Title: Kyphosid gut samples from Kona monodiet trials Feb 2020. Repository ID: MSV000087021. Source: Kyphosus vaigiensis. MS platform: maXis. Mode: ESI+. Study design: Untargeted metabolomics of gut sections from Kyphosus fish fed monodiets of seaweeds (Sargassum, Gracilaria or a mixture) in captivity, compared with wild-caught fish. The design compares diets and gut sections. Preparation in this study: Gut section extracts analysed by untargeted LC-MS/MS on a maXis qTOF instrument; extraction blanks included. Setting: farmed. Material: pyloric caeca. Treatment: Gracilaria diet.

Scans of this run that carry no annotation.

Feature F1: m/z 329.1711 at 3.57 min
mz <- c(136.0691, 156.0715, 110.0632, 120.0735, 119.0414, 235.1158, 84.0715, 86.0876, 129.0958, 253.1256, 84.0342, 193.0915, 207.1153, 137.0715, 116.0628, 112.0796, 169.1297, 159.0882, 194.0961, 157.0742, 187.1024, 199.1758, 255.1036, 183.1454, 229.1498, 91.0463, 142.0597, 132.0757)
intensity <- c(100, 42, 36, 15, 12, 11, 11, 11, 10, 8, 7, 7, 6, 6, 5, 5, 4, 4, 4, 4, 4, 4, 4, 4, 4, 3, 3, 3)

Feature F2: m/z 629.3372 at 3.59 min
mz <- c(171.1443, 244.1631, 199.1407, 260.0855, 173.1236, 402.1628, 136.0698, 201.1194, 459.2526, 288.0807, 129.0952, 86.0873, 215.1375, 331.1206, 358.2078, 187.1409, 558.3234, 286.1021, 226.1520, 374.1669, 502.2157, 401.1676, 229.1148, 384.1549, 229.1516, 515.2487, 244.0897, 172.1483)
intensity <- c(100, 45, 37, 32, 31, 24, 22, 20, 18, 16, 13, 13, 13, 12, 12, 10, 10, 9, 9, 9, 9, 9, 8, 8, 8, 8, 7, 7)

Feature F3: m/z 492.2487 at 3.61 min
mz <- c(187.1402, 212.0999, 86.0873, 230.1110, 120.0745, 297.1917, 215.1362, 197.1242, 169.1291, 244.1643, 129.0961, 185.0881, 302.0976, 263.1396, 136.0692, 101.0632, 325.1837, 129.0592, 184.1045, 150.0524, 110.0643, 202.1148, 187.0668, 240.1705, 231.1087, 147.1070, 84.0355, 143.1127)
intensity <- c(100, 98, 80, 76, 46, 46, 43, 39, 29, 29, 28, 26, 24, 23, 23, 21, 20, 20, 20, 15, 14, 13, 13, 13, 12, 12, 12, 12)

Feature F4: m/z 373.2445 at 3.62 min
mz <- c(157.1288, 86.0871, 189.1187, 185.1241, 120.0739, 129.0966, 143.1114, 110.0639, 84.0718, 136.0706, 130.0429, 87.0907, 199.1798, 159.0837, 102.0472, 215.0983, 84.0347, 158.1304, 143.0771, 156.0716, 159.1099, 183.1060, 200.1274, 162.0692, 147.1086, 170.0561, 173.1247, 171.1065)
intensity <- c(100, 82, 23, 22, 18, 13, 11, 9, 8, 8, 7, 6, 6, 6, 6, 6, 5, 5, 5, 4, 4, 4, 4, 4, 4, 4, 3, 3)

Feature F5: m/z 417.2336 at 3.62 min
mz <- c(187.1039, 86.0872, 201.1197, 229.1153, 173.1245, 120.0733, 157.1290, 143.1117, 189.1181, 129.0967, 215.1008, 159.1076, 110.0630, 142.0798, 156.0726, 183.1076, 185.1235, 188.1087, 84.0357, 229.1527, 187.1398, 127.0788, 213.0847, 155.1133, 136.0680, 169.0920, 200.1351, 228.1382)
intensity <- c(100, 86, 60, 59, 31, 27, 25, 22, 20, 20, 19, 18, 15, 15, 14, 14, 14, 13, 12, 11, 11, 11, 10, 10, 10, 9, 8, 8)

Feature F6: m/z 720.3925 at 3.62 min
mz <- c(345.1761, 226.1158, 136.0705, 508.2408, 346.1795, 213.1567, 185.1602, 328.1504, 327.1657, 248.1222, 86.0881, 230.1098, 231.0978, 491.1828, 389.2032, 720.3918, 201.1189, 261.1212, 198.1210, 342.1268, 185.0879, 187.0986, 509.2454, 120.0731, 390.2051, 330.1397, 101.0638, 213.0847)
intensity <- c(100, 37, 20, 19, 17, 16, 15, 13, 12, 10, 9, 9, 9, 8, 8, 8, 7, 7, 7, 6, 6, 6, 5, 5, 5, 5, 5, 5)

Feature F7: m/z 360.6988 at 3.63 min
mz <- c(86.0873, 185.1614, 120.0740, 129.0955, 143.1121, 132.0955, 136.0696, 159.0871, 110.0631, 150.0537, 243.1326, 102.0470, 157.0923, 130.0587, 197.1269, 201.1199, 249.1229, 213.1555, 84.0722, 84.0341, 130.0414, 183.1104, 133.0255, 173.1244, 104.0438, 183.1439, 185.0893, 132.0751)
intensity <- c(100, 79, 42, 31, 29, 26, 24, 23, 21, 19, 17, 17, 17, 17, 16, 15, 15, 14, 13, 12, 11, 10, 8, 8, 8, 8, 8, 8)

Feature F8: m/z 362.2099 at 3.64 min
mz <- c(86.0872, 185.1609, 150.0528, 129.0946, 120.0741, 136.0690, 249.1223, 110.0632, 84.0717, 133.0254, 213.1554, 102.0459, 156.0733, 157.0932, 87.0902, 159.0860, 201.1185, 130.0591, 197.1250, 116.0645, 203.1158, 130.0433, 186.1654, 132.0943, 104.0458, 183.1449, 84.0328, 217.0791)
intensity <- c(100, 81, 32, 29, 27, 18, 14, 14, 12, 11, 11, 9, 9, 9, 8, 8, 8, 8, 7, 6, 6, 6, 5, 5, 5, 5, 4, 4)

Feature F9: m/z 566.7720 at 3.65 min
mz <- c(120.0735, 159.1083, 129.0955, 187.1046, 213.0837, 217.0809, 102.0477, 86.0864, 217.1151, 130.0440, 216.0936, 226.1156, 136.0705, 262.1148, 235.1075, 189.0827, 201.1213, 84.0716, 219.1317, 185.0874, 173.1239, 234.1138, 171.1077, 334.1735, 233.1605, 326.1695, 84.0336, 199.0669)
intensity <- c(100, 80, 62, 52, 52, 47, 46, 33, 30, 27, 27, 24, 24, 24, 22, 21, 20, 20, 19, 19, 18, 18, 16, 15, 15, 15, 15, 14)

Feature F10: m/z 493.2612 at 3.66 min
mz <- c(86.0869, 120.0730, 136.0688, 244.1628, 215.1368, 159.0863, 302.0958, 197.1252, 219.1456, 84.0348, 201.1191, 110.0635, 129.0971, 187.0670, 185.1599, 102.0460, 147.1069, 207.1118, 261.0872, 213.0834, 203.0989, 173.1231, 263.1361, 340.1469, 166.0851, 143.1123, 147.0701, 88.0292)
intensity <- c(100, 90, 74, 73, 62, 55, 45, 41, 37, 34, 33, 31, 31, 31, 30, 28, 26, 24, 24, 23, 22, 21, 20, 19, 19, 18, 17, 17)

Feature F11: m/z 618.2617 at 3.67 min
mz <- c(245.0744, 287.0855, 172.0557, 416.1299, 540.0050, 217.0791, 144.0593, 102.0463, 477.9902, 288.0894, 246.0776, 86.0868, 203.1356, 558.0152, 185.0515, 388.1350, 417.1330, 393.9711, 455.9872, 173.0590, 215.1352, 312.1561, 475.9931, 413.9750, 227.0626, 84.0346, 197.1248, 415.9716)
intensity <- c(100, 95, 84, 45, 36, 22, 17, 14, 13, 13, 12, 11, 11, 11, 11, 10, 9, 8, 8, 8, 7, 6, 6, 6, 5, 5, 5, 4)

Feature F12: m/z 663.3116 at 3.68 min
mz <- c(628.3411, 629.3445, 175.1139, 386.1693, 661.3514, 202.0784, 368.1559, 145.0549, 185.0896, 155.0774, 341.1457, 86.0871, 285.1173, 120.0726, 268.1630, 201.1195, 531.2891, 499.1968, 136.0695, 611.3151, 201.0822, 257.1204, 316.1291, 215.1348, 431.2099, 275.1327, 224.1023, 303.1266)
intensity <- c(100, 33, 30, 16, 15, 15, 14, 14, 14, 13, 13, 13, 12, 12, 9, 9, 9, 8, 8, 8, 8, 8, 8, 8, 7, 7, 7, 7)
